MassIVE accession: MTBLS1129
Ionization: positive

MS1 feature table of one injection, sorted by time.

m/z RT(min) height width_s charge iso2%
370.357 5.96 5.8e3 4 - -
398.326 5.98 2.6e4 4 1 12
303.647 5.98 2.3e4 2 2 -
266.638 5.98 1.7e4 3 - -
370.352 5.98 5.7e3 11 - -
579.292 5.98 4.2e3 3 1 -
652.289 5.98 3.2e3 2 - -
302.214 5.98 2.9e3 3 - -
165.992 5.99 3.0e3 2 - -
473.198 5.99 2.6e4 3 1 -
500.273 5.99 2.1e4 3 1 -
258.623 5.99 2.1e4 3 2 -
603.293 5.99 1.8e4 4 - -
590.319 5.99 1.8e4 2 1 -
337.272 5.99 1.3e4 3 1 -
460.281 5.99 1.1e4 3 1 -
479.186 5.99 1.0e4 3 - -
659.248 5.99 1.0e4 3 1 -
497.197 5.99 9.1e3 3 1 -
270.622 5.99 8.8e3 2 - -
524.275 5.99 7.7e3 3 - -
361.272 5.99 7.1e3 3 1 -
478.515 5.99 6.4e3 2 - -
457.230 5.99 3.8e3 3 - -
250.634 5.99 3.3e3 2 - -
325.322 6.00 2.1e4 3 1 -
455.186 6.00 7.7e3 3 1 -
517.309 6.00 3.4e3 4 - -
250.637 6.00 3.3e3 4 - -
644.280 6.00 2.8e3 4 - -
457.398 6.01 1.1e4 3 1 -
518.289 6.01 1.1e4 3 2 -
530.290 6.01 6.5e3 3 2 -
508.342 6.01 3.7e3 4 - -
298.046 6.01 2.6e4 2 - -
188.920 6.01 1.0e4 2 - -
101.952 6.01 9.6e3 1 - -
231.910 6.01 7.3e3 4 - -
273.957 6.01 5.8e3 2 - -
521.985 6.02 1.7e4 3 - -
